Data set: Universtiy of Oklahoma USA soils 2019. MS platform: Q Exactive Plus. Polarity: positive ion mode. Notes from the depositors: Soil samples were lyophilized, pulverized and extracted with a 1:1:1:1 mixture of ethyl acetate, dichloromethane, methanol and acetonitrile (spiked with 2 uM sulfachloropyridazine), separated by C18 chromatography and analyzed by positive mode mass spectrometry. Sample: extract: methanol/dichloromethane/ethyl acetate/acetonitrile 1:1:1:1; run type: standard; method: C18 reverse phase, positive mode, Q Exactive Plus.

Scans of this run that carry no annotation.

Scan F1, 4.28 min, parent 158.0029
|MZ|Relative [%]|
|:---|:---|
|125.0025|100.0|
|97.0079|66.4|
|106.9921|54.7|
|78.9975|22.8|
|148.0181|11.7|
|130.0078|9.1|
|120.0236|6.3|
|56.9655|5.7|
|158.0030|3.6|
|112.0758|2.9|
|112.1120|2.9|

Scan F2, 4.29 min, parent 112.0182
|MZ|Relative [%]|
|:---|:---|
|89.0023|100.0|
|77.0132|99.2|
|56.9655|56.4|
|98.0075|49.0|
|68.0080|39.9|
|86.0186|26.4|
|61.0404|12.9|
|70.0658|8.2|
|107.0128|6.7|
|64.0083|5.8|
|83.8711|5.5|

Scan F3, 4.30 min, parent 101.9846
|MZ|Relative [%]|
|:---|:---|
|56.9655|100.0|
|79.0184|43.2|
|88.0236|21.4|
|70.0131|13.5|

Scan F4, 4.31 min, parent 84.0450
|MZ|Relative [%]|
|:---|:---|
|84.0449|100.0|
|56.0502|19.5|
|60.9583|0.8|

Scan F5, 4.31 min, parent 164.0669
|MZ|Relative [%]|
|:---|:---|
|100.0247|100.0|
|141.0247|36.4|
|118.0350|27.0|
|123.0404|18.1|
|82.0143|17.8|
|70.9549|6.1|
|140.9820|4.4|
|140.0298|3.7|
|117.9660|3.5|
|141.0507|3.0|
|120.1023|2.9|
|139.9821|2.6|
|164.0695|2.3|
|84.9605|2.1|

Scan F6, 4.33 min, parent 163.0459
|MZ|Relative [%]|
|:---|:---|
|140.0298|100.0|
|163.0457|50.0|
|139.9821|32.1|
|116.9663|20.1|
|80.9455|13.4|
|122.0195|8.6|
|138.0342|7.8|
|105.0338|4.8|
|84.9602|3.6|
|98.9560|3.5|

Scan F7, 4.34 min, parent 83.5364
|MZ|Relative [%]|
|:---|:---|
|56.0502|100.0|
|71.1818|37.6|
|53.4184|19.7|
|76.9217|17.3|
|55.5546|17.2|

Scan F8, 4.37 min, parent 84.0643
|MZ|Relative [%]|
|:---|:---|
|56.0502|100.0|
|59.8955|3.5|

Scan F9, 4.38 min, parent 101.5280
|MZ|Relative [%]|
|:---|:---|
|56.9655|100.0|
|79.0183|51.6|
|70.0131|16.8|
|88.0235|15.8|

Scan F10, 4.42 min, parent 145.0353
|MZ|Relative [%]|
|:---|:---|
|122.0194|100.0|
|145.0353|12.0|
|97.0080|10.1|
|78.9976|6.7|
|60.9871|4.9|
|104.0088|3.6|
|121.9663|3.1|
|84.9602|2.4|

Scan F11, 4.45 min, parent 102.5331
|MZ|Relative [%]|
|:---|:---|
|56.9655|100.0|
|79.0185|45.2|
|88.0236|26.0|
|70.0132|8.8|

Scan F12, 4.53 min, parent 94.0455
|MZ|Relative [%]|
|:---|:---|
|71.0297|100.0|
|80.0349|20.3|
|62.0244|7.1|
|94.0454|4.0|
|83.0382|2.9|

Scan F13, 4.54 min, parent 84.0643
|MZ|Relative [%]|
|:---|:---|
|56.0502|100.0|
|53.0505|3.9|

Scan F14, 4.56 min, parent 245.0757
|MZ|Relative [%]|
|:---|:---|
|56.9655|100.0|
|222.0595|58.6|
|213.0542|25.1|
|208.0442|14.6|
|199.0390|5.5|
|211.0532|4.8|
|204.0486|4.5|
|198.0915|3.0|
|197.0379|2.5|
|234.0690|2.2|

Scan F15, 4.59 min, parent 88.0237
|MZ|Relative [%]|
|:---|:---|
|70.0657|100.0|
|71.0133|27.2|
|60.0452|8.7|

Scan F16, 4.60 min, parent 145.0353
|MZ|Relative [%]|
|:---|:---|
|122.0193|100.0|
|145.0350|11.5|
|97.0079|10.8|
|78.9976|7.8|
|60.9871|4.2|
|121.9662|3.8|
|104.0088|3.4|
|84.9602|2.2|
|140.0293|2.2|

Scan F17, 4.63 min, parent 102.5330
|MZ|Relative [%]|
|:---|:---|
|56.9655|100.0|
|79.0184|37.8|
|88.0235|19.0|
|70.0132|11.1|
|71.0028|4.0|

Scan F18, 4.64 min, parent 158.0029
|MZ|Relative [%]|
|:---|:---|
|125.0026|100.0|
|97.0079|70.9|
|106.9922|53.8|
|78.9976|25.8|
|148.0186|12.8|
|130.0078|9.3|
|120.0236|8.2|
|56.9655|5.8|
|158.0027|2.6|

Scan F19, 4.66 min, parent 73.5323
|MZ|Relative [%]|
|:---|:---|
|56.0502|100.0|
|57.0342|37.0|
|60.0827|9.9|
|67.6710|9.1|

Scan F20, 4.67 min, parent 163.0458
|MZ|Relative [%]|
|:---|:---|
|140.0298|100.0|
|163.0458|56.1|
|139.9821|23.1|
|116.9664|12.4|
|80.9456|7.3|
|138.0340|6.7|
|122.0191|5.9|
|105.0340|5.9|
|84.9602|4.5|
|98.9559|2.8|

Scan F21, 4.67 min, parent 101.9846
|MZ|Relative [%]|
|:---|:---|
|56.9655|100.0|
|79.0184|50.5|
|88.0235|22.7|
|70.0132|11.4|

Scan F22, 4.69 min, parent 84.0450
|MZ|Relative [%]|
|:---|:---|
|84.0448|100.0|
|56.0502|19.1|

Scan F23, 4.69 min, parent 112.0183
|MZ|Relative [%]|
|:---|:---|
|89.0023|100.0|
|77.0134|81.4|
|98.0076|56.7|
|56.9655|43.0|
|86.0186|28.4|
|68.0080|12.5|
|61.0404|10.4|
|100.0292|7.7|
|88.0235|7.0|

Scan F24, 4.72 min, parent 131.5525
|MZ|Relative [%]|
|:---|:---|
|122.0193|100.0|
|99.0036|52.6|
|86.0968|32.6|
|97.0079|12.7|
|78.9975|6.8|
|80.9931|4.4|
|104.0087|4.2|
|60.9871|3.4|
|120.0238|2.3|

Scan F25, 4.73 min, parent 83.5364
|MZ|Relative [%]|
|:---|:---|
|56.0502|100.0|
|80.8944|23.7|
|51.1453|21.8|

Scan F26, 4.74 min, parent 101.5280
|MZ|Relative [%]|
|:---|:---|
|56.9655|100.0|
|79.0183|50.1|
|88.0235|17.1|
|70.0131|16.0|

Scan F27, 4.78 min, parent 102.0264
|MZ|Relative [%]|
|:---|:---|
|56.9655|100.0|
|79.0184|43.8|
|88.0235|21.8|
|70.0131|10.7|

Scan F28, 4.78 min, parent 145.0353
|MZ|Relative [%]|
|:---|:---|
|122.0193|100.0|
|145.0351|13.8|
|97.0079|10.8|
|78.9976|6.2|
|60.9871|4.5|
|121.9664|4.4|
|104.0090|3.1|
|84.9602|2.1|

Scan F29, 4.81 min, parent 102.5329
|MZ|Relative [%]|
|:---|:---|
|56.9655|100.0|
|79.0183|43.1|
|88.0234|19.7|
|70.0131|10.6|

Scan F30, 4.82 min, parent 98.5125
|MZ|Relative [%]|
|:---|:---|
|56.9655|100.0|
